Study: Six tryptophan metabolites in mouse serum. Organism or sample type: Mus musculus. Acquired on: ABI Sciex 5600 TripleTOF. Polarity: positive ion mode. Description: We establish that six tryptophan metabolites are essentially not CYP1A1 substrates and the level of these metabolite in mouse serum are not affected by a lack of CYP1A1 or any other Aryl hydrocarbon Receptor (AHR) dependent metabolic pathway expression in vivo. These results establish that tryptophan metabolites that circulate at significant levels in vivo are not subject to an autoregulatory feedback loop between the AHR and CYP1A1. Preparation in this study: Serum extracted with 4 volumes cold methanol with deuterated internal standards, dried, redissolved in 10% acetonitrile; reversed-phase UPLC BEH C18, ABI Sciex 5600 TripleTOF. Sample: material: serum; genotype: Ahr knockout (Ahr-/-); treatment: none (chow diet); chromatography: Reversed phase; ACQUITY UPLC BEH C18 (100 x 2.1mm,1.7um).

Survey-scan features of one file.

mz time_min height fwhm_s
655.1697 2.42 7.3e2 8
328.5895 2.42 1.6e2 10
309.2021 2.42 9.3e1 10
308.5879 2.42 9.1e1 31
291.9504 2.46 1.5e2 21
202.9517 2.46 1.3e2 31
343.9145 2.46 8.5e1 23
156.9645 2.46 6.2e1 36
131.9671 2.46 5.9e1 47
60.0442 2.46 5.6e1 26
159.1131 2.46 4.5e1 26
290.1353 2.51 5.4e2 21
167.9159 2.51 5.1e1 16
392.1487 2.55 3.8e2 8
97.9682 2.55 2.8e2 41
122.0958 2.55 2.0e2 8
139.9631 2.55 1.1e2 44
156.0402 2.55 6.3e1 21
141.9582 2.59 9.4e2 49
101.0592 2.59 1.5e2 8
174.1475 2.59 1.5e2 18
310.8484 2.59 1.2e2 13
110.0081 2.59 9.6e1 10
171.0626 2.59 7.8e1 26
386.1509 2.59 6.6e1 26
139.0378 2.59 6.4e1 18
140.9903 2.59 5.7e1 26
235.1682 2.59 5.1e1 18
99.0431 2.59 4.0e1 39
367.1497 2.64 1.0e3 8
413.2661 2.64 2.1e2 26
245.0790 2.64 2.0e2 10
332.9587 2.64 1.5e2 21
182.9616 2.64 1.1e2 31
154.9669 2.64 1.0e2 31
361.2354 2.64 9.2e1 28
204.1204 2.64 9.1e1 23
145.9538 2.64 8.7e1 26
210.9346 2.64 7.8e1 16
136.9232 2.64 7.7e1 18
128.9687 2.64 7.0e1 34
236.9963 2.64 6.3e1 23
144.1008 2.64 5.8e1 23
84.9594 2.64 5.7e1 39
131.1169 2.64 3.2e1 13
193.9235 2.68 1.7e2 34
393.2950 2.68 1.7e2 10
161.0952 2.68 1.2e2 41
116.0702 2.68 1.1e2 83
204.1244 2.68 1.0e2 52
56.9412 2.68 9.4e1 26
115.9632 2.68 9.1e1 47
280.9962 2.68 6.2e1 28
245.1491 2.72 5.2e2 13
186.9557 2.72 1.9e2 8
236.9403 2.72 1.8e2 49
341.0913 2.72 1.7e2 34
361.2320 2.72 1.5e2 26
159.9631 2.72 1.2e2 39
145.9281 2.72 1.2e2 16
588.1024 2.72 1.0e2 23
201.9556 2.72 7.9e1 28
141.0708 2.72 7.5e1 18
83.9967 2.72 5.1e1 23
209.0918 2.76 9.8e2 8
192.0654 2.76 4.7e2 8
194.1168 2.76 3.3e2 10
302.1705 2.76 2.3e2 10
136.0746 2.76 1.8e2 13
146.0598 2.76 1.0e2 21
243.0838 2.81 1.1e3 10
140.0677 2.81 3.9e2 10
136.0617 2.81 1.8e2 21
199.1072 2.89 5.8e2 13
91.0540 2.89 4.0e2 18
121.0646 2.94 3.6e2 23
55.0110 2.94 1.2e2 36
137.9616 2.94 8.6e1 13
102.0913 2.94 5.7e1 21
191.0813 2.98 5.1e2 10
233.9818 2.98 2.4e2 16
114.9705 2.98 1.4e2 52
139.0029 2.98 1.2e2 8
134.0810 2.98 9.8e1 41
80.0486 2.98 8.3e1 16
350.1206 3.02 1.1e3 8
100.0755 3.02 2.3e2 16
120.0439 3.02 2.2e2 21
53.0132 3.11 4.2e2 31
164.9204 3.11 2.6e2 13
335.1255 3.15 3.0e2 36
497.0982 3.15 1.5e2 13
309.2034 3.15 1.3e2 54
243.1334 3.15 1.3e2 31
445.1199 3.15 1.1e2 10
505.1001 3.20 1.2e3 10
412.0825 3.20 4.9e2 18
332.0951 3.20 1.8e2 16
204.1218 3.20 1.5e2 23
195.1181 3.20 1.3e2 21
